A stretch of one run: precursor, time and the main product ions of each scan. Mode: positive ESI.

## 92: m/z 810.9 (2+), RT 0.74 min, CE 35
665.9 15
666.6 16
680.1 100
681.0 20
722.6 30
728.0 11
736.3 82
736.9 68
737.6 30
788.2 23
1065.5 15
1164.6 29
1165.6 16
1221.6 13

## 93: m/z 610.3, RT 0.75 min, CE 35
195.1 15
236.2 8
365.2 12
368.3 11
396.6 9
397.3 89
398.3 23
399.3 4
436.3 12
448.3 100
449.3 24
450.4 5
577.3 23
578.4 8

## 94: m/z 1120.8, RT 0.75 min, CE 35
647.3 6
648.4 10
649.3 5
665.5 23
666.3 32
667.2 8
859.9 5
892.5 7
1044.4 30
1074.4 6
1084.6 34
1101.5 13
1102.5 100
1103.3 12

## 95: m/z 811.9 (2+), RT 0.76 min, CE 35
666.1 12
680.1 48
681.2 12
722.6 12
727.6 7
736.6 100
737.6 20
788.2 17
793.2 8
794.3 5
1065.6 6
1164.6 16
1165.6 8
1221.6 8

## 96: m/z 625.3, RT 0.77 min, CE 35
195.1 4
381.2 8
382.1 3
395.4 15
396.3 5
411.5 6
412.5 4
413.3 45
414.3 9
450.3 5
593.4 13
594.4 5
607.4 100
608.4 32

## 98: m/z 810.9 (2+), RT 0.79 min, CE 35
666.0 27
680.1 96
681.1 23
722.5 21
736.4 100
737.2 88
787.9 12
788.7 17
793.6 14
1065.5 13
1164.6 28
1165.6 24
1221.5 14
1222.6 12

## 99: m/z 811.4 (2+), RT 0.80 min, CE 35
666.2 12
680.1 53
681.0 13
723.1 10
727.7 7
736.7 100
737.6 18
787.9 12
788.6 13
793.2 8
1065.5 8
1164.5 18
1165.5 10
1221.6 7

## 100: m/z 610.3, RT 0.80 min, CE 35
195.1 16
236.2 9
365.3 13
366.3 5
368.3 12
397.2 100
398.4 23
399.3 4
436.2 12
448.3 93
449.3 23
450.3 5
577.4 23
578.3 8

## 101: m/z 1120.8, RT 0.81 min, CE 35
648.5 11
665.3 19
666.3 95
667.4 11
760.4 8
818.7 12
891.7 13
892.8 19
893.5 13
1043.7 15
1044.5 54
1084.7 48
1101.5 19
1102.5 100

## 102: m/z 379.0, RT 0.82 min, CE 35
310.0 100
311.1 14
312.1 26

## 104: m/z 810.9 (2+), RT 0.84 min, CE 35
666.2 19
680.1 64
681.1 11
722.6 11
723.6 5
736.6 100
737.6 20
788.1 21
793.6 9
1065.5 11
1164.7 20
1165.6 13
1221.6 9
1222.6 5

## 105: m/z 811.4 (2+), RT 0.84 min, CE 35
666.1 14
680.1 52
681.1 18
722.6 10
728.1 8
736.7 100
737.6 24
788.2 16
794.1 7
1065.6 11
1164.6 15
1165.6 10
1221.7 9
1222.6 5

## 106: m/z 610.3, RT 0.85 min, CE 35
195.1 16
236.2 7
365.2 15
366.3 7
368.2 10
396.3 5
397.3 100
398.3 29
436.2 13
448.3 96
449.3 19
450.3 4
577.3 23
578.3 10

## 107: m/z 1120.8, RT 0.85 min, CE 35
665.3 39
666.4 62
835.6 7
892.6 13
893.5 33
912.8 8
1043.4 17
1044.5 58
1045.5 14
1084.6 40
1085.6 16
1093.9 9
1101.7 35
1102.6 100

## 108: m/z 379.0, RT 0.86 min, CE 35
310.0 100
311.1 14
312.0 28

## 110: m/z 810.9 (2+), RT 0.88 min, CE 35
666.1 24
680.1 97
681.1 21
722.4 10
723.1 17
736.4 95
737.1 100
738.1 10
788.1 27
1065.6 15
1164.6 30
1165.5 14
1221.7 16
1222.6 13

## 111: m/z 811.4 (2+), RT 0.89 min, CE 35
665.8 10
666.7 7
679.8 24
680.5 32
722.7 17
736.6 100
737.6 20
787.9 10
788.6 9
793.2 8
1065.6 7
1164.7 18
1165.6 10
1221.7 7

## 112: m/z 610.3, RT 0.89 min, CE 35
195.1 19
236.2 7
365.2 14
366.3 4
368.3 10
397.2 100
398.4 22
399.3 4
436.2 13
448.2 98
449.2 26
577.3 23
578.3 8
592.3 5

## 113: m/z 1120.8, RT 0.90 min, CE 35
439.9 6
570.4 6
571.0 4
665.3 33
666.3 41
667.4 8
892.6 13
893.3 5
1044.4 29
1084.5 36
1087.2 5
1089.6 4
1102.5 100
1103.6 4

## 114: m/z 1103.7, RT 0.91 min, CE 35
485.3 13
486.4 8
607.4 11
647.3 17
648.4 9
665.4 100
666.4 36
667.5 9
892.4 10
1043.4 37
1044.5 16
1045.5 8
1083.7 16
1084.7 13

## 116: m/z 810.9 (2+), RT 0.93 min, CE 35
666.1 21
680.2 56
681.1 12
722.7 16
727.7 7
736.6 100
737.7 27
787.9 12
788.7 10
793.5 10
1065.6 10
1164.6 18
1165.5 8
1221.6 8

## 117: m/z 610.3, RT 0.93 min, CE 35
195.1 16
236.3 9
365.2 14
366.3 6
368.3 9
396.6 14
397.3 91
398.3 26
436.2 12
448.3 100
449.3 24
450.3 5
577.4 29
578.4 7

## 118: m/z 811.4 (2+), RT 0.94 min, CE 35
666.2 20
680.1 63
681.1 12
722.7 14
727.7 7
736.6 100
737.6 21
788.0 15
788.6 7
793.3 8
1065.6 8
1164.6 22
1165.7 12
1221.6 9

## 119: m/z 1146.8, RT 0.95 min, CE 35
665.2 4
1043.8 4
1083.8 3
1100.7 3
1101.4 100
1102.5 9

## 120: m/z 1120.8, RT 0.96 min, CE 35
599.6 8
647.8 8
648.8 10
665.4 77
666.3 57
892.8 9
893.6 13
1044.3 39
1045.6 19
1084.6 47
1093.7 11
1101.4 30
1102.4 100
1103.6 22

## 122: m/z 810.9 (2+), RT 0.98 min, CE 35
666.1 17
680.1 51
681.1 13
722.7 17
736.6 100
737.5 30
788.0 9
788.7 10
793.5 7
1065.6 11
1164.6 24
1165.7 9
1221.5 8
1222.5 6

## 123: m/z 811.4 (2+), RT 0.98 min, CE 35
666.1 17
680.1 58
681.0 8
722.7 14
727.7 7
736.7 100
737.6 23
788.0 10
788.7 9
793.2 9
1065.5 10
1164.6 20
1165.7 14
1221.6 8

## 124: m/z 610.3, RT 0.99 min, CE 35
195.2 13
236.3 7
365.3 11
366.4 5
368.2 11
395.4 4
397.2 100
398.3 25
436.2 15
448.3 85
449.3 22
450.4 4
577.4 20
578.4 8

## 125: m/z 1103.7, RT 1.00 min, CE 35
485.4 16
486.5 10
607.3 14
647.3 17
665.4 100
666.4 40
667.3 9
892.4 15
893.4 10
1043.4 38
1044.4 18
1045.4 9
1083.6 18
1084.7 12

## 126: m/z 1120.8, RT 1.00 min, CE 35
486.3 8
571.5 6
665.4 21
666.5 54
860.5 7
861.6 8
892.6 17
893.8 9
894.7 5
1044.4 56
1045.3 8
1084.6 36
1101.5 22
1102.6 100

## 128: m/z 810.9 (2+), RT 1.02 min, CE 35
666.1 13
680.1 60
681.0 9
722.6 16
736.6 100
737.6 20
788.2 17
793.3 6
1065.5 7
1066.6 5
1164.5 18
1165.6 11
1221.5 7
1222.6 6

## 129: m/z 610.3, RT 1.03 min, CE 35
195.1 16
236.2 8
365.3 15
366.4 5
368.3 10
397.3 100
398.3 23
399.3 3
436.3 12
437.2 3
448.3 89
449.3 24
577.3 23
578.4 7

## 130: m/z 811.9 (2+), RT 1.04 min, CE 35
665.8 10
666.6 10
679.8 30
680.5 35
722.5 15
736.6 100
737.6 23
788.2 20
793.2 7
1065.5 10
1164.6 19
1165.6 11
1166.7 6
1221.5 7

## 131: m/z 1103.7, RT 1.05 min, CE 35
485.3 13
486.3 14
607.4 13
647.4 22
648.4 8
665.4 100
666.4 36
667.3 7
892.0 13
1043.5 37
1044.4 15
1045.5 9
1083.6 18
1084.8 10

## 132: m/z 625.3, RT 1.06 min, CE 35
195.1 3
381.3 8
395.3 8
396.2 5
411.3 4
413.2 71
414.3 9
450.5 3
593.4 15
607.3 100
608.3 39
609.4 5

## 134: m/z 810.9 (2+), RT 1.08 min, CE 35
666.5 14
680.1 60
680.9 14
722.7 14
727.8 8
736.6 100
737.8 18
788.1 16
789.1 6
793.6 6
1065.6 8
1164.7 21
1165.6 13
1221.7 11

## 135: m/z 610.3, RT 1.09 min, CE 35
195.2 17
236.2 11
365.3 15
368.3 6
396.5 10
397.3 98
398.3 24
399.3 4
436.2 11
448.3 100
449.3 27
450.3 7
577.3 27
578.4 9

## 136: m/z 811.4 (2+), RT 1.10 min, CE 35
666.1 25
680.1 90
681.0 20
722.6 19
736.5 100
737.1 83
738.2 9
788.1 25
789.0 9
1065.6 20
1164.6 31
1165.5 19
1221.7 10
1222.6 9

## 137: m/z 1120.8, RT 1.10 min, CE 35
571.2 16
647.4 7
665.4 34
666.4 28
667.3 11
893.3 8
971.6 9
1010.7 3
1044.5 30
1084.1 4
1084.9 22
1085.7 4
1102.3 100
1102.9 14

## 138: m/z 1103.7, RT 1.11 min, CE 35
485.5 13
486.4 8
607.4 7
647.3 20
648.2 9
665.3 100
666.4 40
667.4 8
834.4 7
892.4 9
1043.5 38
1044.5 20
1083.5 18
1084.5 11

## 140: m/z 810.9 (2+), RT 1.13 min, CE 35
666.2 17
680.1 57
681.1 7
722.6 19
723.5 6
727.6 6
736.7 100
737.5 21
788.2 19
1065.5 8
1066.6 7
1164.6 20
1165.5 15
1221.7 10

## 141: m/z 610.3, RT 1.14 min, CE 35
195.1 16
236.3 7
365.2 16
366.2 5
368.2 15
396.6 12
397.3 89
398.3 23
436.2 16
448.3 100
449.3 22
450.3 4
577.4 25
578.4 9

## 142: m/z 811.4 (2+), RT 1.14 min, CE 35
666.1 25
679.9 63
680.5 37
681.1 21
722.4 15
727.8 13
736.4 100
737.0 75
737.6 39
788.1 25
793.4 14
1164.5 28
1165.6 16
1221.6 12

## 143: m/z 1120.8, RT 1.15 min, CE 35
665.3 25
666.5 37
667.4 10
878.0 7
892.6 8
893.5 7
1043.4 9
1044.7 43
1045.6 8
1084.0 11
1085.0 11
1102.4 100
1103.3 6
1104.0 22

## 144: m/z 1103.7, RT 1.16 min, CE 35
485.4 13
486.3 7
607.5 8
647.3 22
648.4 10
665.3 100
666.4 35
667.4 8
892.4 12
1043.5 42
1044.5 19
1045.5 8
1083.6 19
1084.6 13

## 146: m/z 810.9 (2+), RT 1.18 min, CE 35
666.1 22
680.1 84
681.1 20
722.5 19
728.0 14
736.4 100
737.1 80
738.0 11
788.1 29
793.3 18
1065.5 15
1164.6 33
1165.5 18
1221.6 11

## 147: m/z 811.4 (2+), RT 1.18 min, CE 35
665.8 14
666.6 13
679.9 54
680.5 37
681.5 11
722.7 22
736.4 100
737.1 90
788.1 24
794.1 9
1065.5 13
1164.6 33
1165.6 17
1221.6 14

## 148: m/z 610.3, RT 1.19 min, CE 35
195.1 12
236.2 6
365.3 14
366.3 4
368.3 10
397.2 100
398.3 21
404.3 3
436.2 14
448.3 85
449.3 22
450.3 5
577.5 23
578.3 7

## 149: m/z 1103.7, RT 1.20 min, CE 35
485.4 16
486.4 18
607.3 11
647.3 16
648.3 9
665.3 100
666.4 40
834.3 9
892.5 9
893.5 9
1043.5 21
1044.5 23
1083.6 18
1084.7 14

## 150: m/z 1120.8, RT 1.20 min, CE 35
570.7 7
647.3 8
648.6 8
665.6 22
666.5 45
667.5 14
892.1 6
893.3 21
1044.3 37
1045.2 10
1072.7 6
1084.6 23
1101.2 20
1102.4 100

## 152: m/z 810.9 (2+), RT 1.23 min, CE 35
666.1 15
680.2 59
681.0 10
722.4 8
723.0 10
727.9 8
736.7 100
737.7 23
788.1 14
793.7 9
1065.4 7
1164.6 21
1165.6 11
1221.7 9

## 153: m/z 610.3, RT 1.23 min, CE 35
195.1 23
236.2 11
365.3 14
366.3 6
368.2 11
395.3 6
396.3 5
397.3 100
398.2 26
436.2 14
448.3 98
449.3 25
577.3 24
578.2 10

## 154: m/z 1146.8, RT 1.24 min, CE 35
665.4 5
834.4 3
892.3 4
1043.3 5
1087.6 3
1101.4 100
1102.6 8

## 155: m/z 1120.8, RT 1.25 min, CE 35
570.5 11
665.3 55
666.4 49
667.4 14
892.4 10
893.4 12
1043.7 22
1044.6 26
1045.7 10
1062.0 11
1084.3 20
1101.5 12
1102.6 100
1103.4 12

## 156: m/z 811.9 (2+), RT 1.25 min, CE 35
666.1 12
679.9 31
680.5 31
722.7 15
727.8 8
736.6 100
737.5 26
787.8 11
788.6 12
793.3 6
1065.5 6
1164.6 20
1165.6 7
1221.6 7

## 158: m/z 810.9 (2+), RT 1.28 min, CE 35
666.1 18
680.1 63
681.0 14
722.7 17
736.6 100
737.5 23
788.1 22
793.1 10
794.1 6
1065.4 9
1164.5 23
1165.6 14
1221.5 7
1222.6 7

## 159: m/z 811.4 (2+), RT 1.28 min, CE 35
665.8 13
666.6 16
680.1 100
681.0 14
722.7 27
736.4 90
737.0 82
737.6 28
788.2 27
793.7 14
1065.5 14
1164.6 31
1165.6 22
1221.6 9

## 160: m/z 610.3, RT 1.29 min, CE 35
195.1 17
236.2 6
365.3 11
366.3 4
368.3 11
395.3 5
396.3 6
397.3 100
398.3 21
436.2 12
448.3 93
449.4 22
577.3 19
578.3 8

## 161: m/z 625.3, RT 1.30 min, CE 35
195.1 7
381.2 11
395.3 13
396.3 5
411.2 6
413.3 49
414.3 14
448.3 3
450.3 3
577.8 5
593.3 15
594.5 6
607.3 100
608.3 28

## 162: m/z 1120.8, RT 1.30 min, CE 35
443.0 4
577.1 4
598.6 5
665.3 16
666.4 60
860.2 8
893.3 7
1043.7 4
1044.4 13
1084.6 14
1087.4 4
1095.1 5
1101.1 4
1102.4 100

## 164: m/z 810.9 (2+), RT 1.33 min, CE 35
665.8 20
666.6 18
680.1 100
681.0 22
722.5 27
736.4 93
737.1 94
788.2 31
793.6 12
1065.6 17
1164.6 38
1165.6 18
1221.7 17
1222.6 14

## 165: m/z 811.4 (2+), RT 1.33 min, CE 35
666.0 14
680.1 51
681.0 9
722.5 10
723.2 11
736.7 100
737.6 21
788.0 13
788.6 10
793.6 7
1065.5 10
1164.5 19
1165.6 13
1221.5 10

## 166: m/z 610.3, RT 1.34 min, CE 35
195.1 15
236.2 7
365.2 11
366.4 3
368.3 10
395.2 4
397.2 100
398.3 26
436.2 14
448.3 90
449.3 22
450.4 5
577.3 20
578.4 8

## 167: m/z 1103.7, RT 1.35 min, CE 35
485.3 8
486.4 10
647.3 18
648.5 7
665.3 100
666.4 42
667.4 10
891.6 8
893.4 9
1043.5 22
1044.5 13
1045.5 11
1083.6 11
1084.7 14

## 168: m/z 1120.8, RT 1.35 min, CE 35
637.1 5
665.3 42
666.4 72
667.4 5
892.7 10
893.8 9
971.7 5
1044.3 18
1044.9 11
1059.5 5
1084.2 9
1084.8 22
1102.5 100
1103.5 8

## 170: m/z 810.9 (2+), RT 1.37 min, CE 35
666.2 18
679.9 39
680.6 33
722.7 17
727.6 6
736.7 100
737.7 19
787.9 8
788.6 9
1065.5 9
1164.6 19
1165.6 14
1221.6 9
1222.6 7

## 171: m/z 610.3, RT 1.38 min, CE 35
195.1 15
236.2 7
365.3 13
366.3 4
368.3 11
396.5 9
397.3 91
398.3 22
399.4 4
436.3 13
448.3 100
449.3 22
577.3 27
578.4 6

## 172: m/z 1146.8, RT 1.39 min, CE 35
665.4 4
1043.8 3
1101.5 100
1102.6 10

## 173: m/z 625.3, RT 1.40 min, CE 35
195.1 4
363.5 4
381.4 6
395.3 17
396.5 4
411.2 5
412.4 4
413.3 43
414.3 13
593.2 13
607.3 100
608.4 30
609.4 4

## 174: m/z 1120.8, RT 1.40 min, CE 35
514.3 8
570.6 9
571.4 6
665.5 34
666.4 41
836.4 6
875.2 6
878.4 7
892.3 9
893.4 21
1044.6 23
1084.7 22
1085.5 11
1102.5 100

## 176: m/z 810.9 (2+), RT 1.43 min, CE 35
666.1 19
680.1 57
681.1 18
722.6 17
736.6 100
737.5 19
787.9 8
788.6 12
1065.6 10
1164.6 22
1165.6 12
1166.7 5
1221.6 10
1222.7 5

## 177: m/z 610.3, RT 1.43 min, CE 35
174.2 4
195.2 16
236.2 8
365.2 14
366.3 5
368.3 11
397.2 100
398.3 22
436.3 16
448.3 93
449.2 23
450.3 4
577.3 23
578.3 7

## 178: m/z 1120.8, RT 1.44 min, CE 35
570.6 21
665.4 50
666.4 68
667.2 11
879.5 9
892.6 9
893.5 11
1043.9 12
1044.6 17
1070.5 9
1084.7 28
1085.6 10
1101.5 19
1102.5 100

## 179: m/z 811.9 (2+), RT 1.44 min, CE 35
666.1 27
679.9 54
680.6 57
681.5 8
722.4 16
723.2 17
736.4 93
737.1 100
788.2 35
793.8 10
1065.6 12
1164.6 38
1165.6 21
1221.6 15

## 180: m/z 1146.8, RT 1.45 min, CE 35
665.3 4
1083.8 5
1100.9 9
1101.6 100
1102.7 5

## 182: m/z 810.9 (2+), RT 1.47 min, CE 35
665.8 22
666.6 19
679.8 64
680.6 62
722.7 31
736.4 100
737.0 78
737.7 26
788.2 26
793.7 13
1065.6 13
1164.5 35
1165.6 20
1221.6 19

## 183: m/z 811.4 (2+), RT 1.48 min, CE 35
666.2 17
680.1 54
681.1 12
722.7 13
736.7 100
737.7 13
787.9 7
788.6 11
1065.6 8
1164.6 17
1165.5 11
1166.6 4
1221.7 7
1222.7 5

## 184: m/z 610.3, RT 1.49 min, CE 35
195.2 16
236.2 9
365.2 15
366.4 5
368.3 13
396.5 10
397.2 100
398.2 29
399.4 4
436.2 15
448.3 100
449.3 26
577.3 27
578.5 6

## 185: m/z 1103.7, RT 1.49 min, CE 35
485.4 15
486.3 14
607.4 8
647.4 16
665.3 100
666.4 41
667.4 6
892.6 12
893.5 9
1043.5 33
1044.4 24
1083.7 16
1084.7 10
1085.8 7

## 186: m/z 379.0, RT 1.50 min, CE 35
310.0 100
311.0 13
312.0 28

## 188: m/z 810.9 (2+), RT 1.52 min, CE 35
666.1 17
680.1 55
681.1 12
722.4 10
723.1 11
727.6 9
736.6 100
737.7 11
788.1 13
793.7 6
1065.5 9
1164.6 20
1165.7 11
1221.6 9

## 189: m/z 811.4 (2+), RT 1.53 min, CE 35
666.1 17
680.1 56
681.0 13
722.6 14
736.6 100
737.6 24
787.9 10
788.7 10
793.6 7
1065.5 9
1164.6 17
1165.6 12
1221.7 7
1222.6 6

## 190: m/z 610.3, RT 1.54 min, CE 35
195.1 16
236.3 9
365.2 12
368.2 10
395.4 4
397.2 100
398.3 25
399.3 4
436.1 15
448.3 96
449.3 24
450.3 4
577.3 24
578.3 7

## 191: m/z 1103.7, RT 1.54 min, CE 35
339.2 9
485.4 12
486.3 9
607.3 8
647.3 28
665.3 100
666.3 43
667.3 9
892.7 16
1043.4 41
1044.5 24
1045.6 11
1083.6 23
1084.7 11

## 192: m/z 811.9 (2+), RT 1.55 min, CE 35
666.1 12
680.1 55
681.0 10
722.6 13
727.8 7
736.6 100
737.6 22
788.1 15
793.4 9
1065.5 7
1164.6 16
1165.6 11
1221.6 7
1222.7 6

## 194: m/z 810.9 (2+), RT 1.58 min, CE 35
666.1 26
680.1 100
681.1 16
722.7 27
727.7 9
736.4 93
737.2 84
788.1 22
793.2 14
1065.5 14
1066.5 9
1164.5 30
1165.6 15
1221.7 15

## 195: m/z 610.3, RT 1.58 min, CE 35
195.1 17
236.3 7
365.3 12
366.2 4
368.2 9
397.2 100
398.3 22
436.1 14
437.3 4
448.3 100
449.3 21
450.4 4
577.3 23
578.4 8

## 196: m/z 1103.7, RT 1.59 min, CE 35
485.3 11
486.3 13
607.4 17
647.5 17
648.3 8
665.3 100
666.3 35
667.4 12
892.3 16
1043.5 30
1044.5 26
1045.6 8
1083.7 18
1084.7 9

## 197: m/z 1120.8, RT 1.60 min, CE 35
607.3 10
648.4 22
665.2 42
666.4 100
892.9 9
893.5 24
1008.5 8
1043.7 18
1044.6 60
1084.7 20
1085.8 9
1101.3 11
1102.4 91
1103.5 14

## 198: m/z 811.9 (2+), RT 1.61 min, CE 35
666.2 22
680.0 59
681.1 15
722.6 18
736.6 100
737.6 17
787.9 11
788.7 13
793.6 8
994.5 7
1065.5 7
1164.5 16
1165.6 14
1221.6 8

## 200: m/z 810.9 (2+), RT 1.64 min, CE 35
666.1 12
680.1 61
681.0 10
722.7 15
727.8 7
736.6 100
737.5 20
788.2 18
793.6 6
1065.5 6
1164.6 22
1165.6 12
1221.6 9
1222.7 9

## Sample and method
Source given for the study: Solanum melongena
Mass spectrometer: LTQ-FT (Thermo Fisher Scientific)
This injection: cultivar: Senryounigou; tissue: peel of fruit; organism: Solanum melongena
Study: Comparison of metabolites among eggplant fruit tissues
